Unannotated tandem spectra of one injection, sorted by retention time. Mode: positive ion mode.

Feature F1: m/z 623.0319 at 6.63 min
{"x": [290.9124,331.9377,393.9623,413.9691,415.9643,455.9826,475.9868,477.9840,540.0040,558.0164,620.4098,620.9111,621.4130,623.0317], "ab": [8,11,20,11,19,18,19,37,100,36,64,41,13,84]}

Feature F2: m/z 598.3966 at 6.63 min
{"x": [184.8643,186.9737,214.9447,228.9623,266.8727,268.9784,329.2310,346.7810,519.2584,520.2604,554.3712,554.8723,555.3685,598.3963], "ab": [2,3,2,6,3,2,1,1,25,8,3,3,1,100]}

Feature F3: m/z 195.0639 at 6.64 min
{"x": [69.0013,82.0114,83.0202,109.0032,110.0357,111.0200,111.0380,123.0098,138.0352,139.0371,154.0454,163.0396,195.0633], "ab": [1,2,8,5,25,1,1,14,100,6,2,1,22]}

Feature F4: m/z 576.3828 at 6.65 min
{"x": [104.9569,184.8634,186.9692,228.9635,266.8777,329.2300,413.2591,519.2572,532.3553,532.8584,573.3716,573.5287,574.5326,576.3832], "ab": [3,4,3,2,2,2,3,3,1,1,1,2,1,100]}

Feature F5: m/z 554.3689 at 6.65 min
{"x": [89.0208,104.9588,166.0630,176.0346,184.8631,228.9632,242.8252,254.9623,268.9778,510.8481,525.2814,551.6286,554.3679], "ab": [1,1,2,1,3,3,1,1,1,2,1,3,100]}

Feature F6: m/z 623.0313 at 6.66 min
{"x": [331.9403,351.9507,393.9632,413.9691,415.9653,455.9820,475.9885,477.9839,540.0029,541.0080,558.0161,620.4094,620.9111,623.0309], "ab": [14,13,22,16,12,19,27,45,100,9,33,46,34,72]}

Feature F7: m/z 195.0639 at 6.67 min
{"x": [69.0015,82.0122,83.0198,97.0022,109.0034,110.0363,111.0191,123.0099,136.0190,138.0352,139.0376,153.0374,154.0435,195.0638], "ab": [3,1,9,2,4,26,1,16,1,100,4,1,2,20]}

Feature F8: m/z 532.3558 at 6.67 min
{"x": [64.9350,123.0821,162.8804,184.8649,186.9702,228.9660,266.8755,346.7772,363.1609,458.3927,460.4101,495.2944,496.3017,532.3547], "ab": [2,3,1,6,3,3,2,3,2,4,2,7,2,100]}

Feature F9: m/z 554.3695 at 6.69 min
{"x": [104.9572,128.9224,172.9513,184.8650,186.9707,195.0647,228.9635,266.8763,268.9784,346.7724,413.2594,511.3494,551.6299,554.3682], "ab": [4,2,1,4,2,3,8,3,2,2,4,1,4,100]}

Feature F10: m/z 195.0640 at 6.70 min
{"x": [70.0241,81.0051,83.0204,98.0221,109.0045,110.0362,111.0201,123.0096,124.0788,138.0349,139.0373,140.0440,195.0638], "ab": [1,2,10,2,4,26,1,18,2,100,3,1,26]}

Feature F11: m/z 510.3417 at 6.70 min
{"x": [104.9589,128.9229,162.8823,172.9525,184.8641,185.8662,186.9705,228.9621,256.2482,268.9834,346.7754,413.2543,507.3574,510.3404], "ab": [4,2,3,2,11,2,9,3,4,5,3,2,3,100]}

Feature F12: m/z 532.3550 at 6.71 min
{"x": [104.9568,123.0845,184.8653,186.9715,228.9618,252.8591,282.2635,284.7970,361.1856,458.3915,488.3270,495.2953,496.3054,532.3546], "ab": [3,4,6,3,4,2,2,2,2,5,3,17,3,100]}

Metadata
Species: Paenibacillus
Acquired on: impact HD
Preparation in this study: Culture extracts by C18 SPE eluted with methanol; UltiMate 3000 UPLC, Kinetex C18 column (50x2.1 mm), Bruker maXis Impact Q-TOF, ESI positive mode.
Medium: Nutrient Broth
Time: 96 h
Material: bacterial culture extract
Treatment: coffee extract
Title: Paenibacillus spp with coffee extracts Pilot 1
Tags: Paenibacillus, Coffee
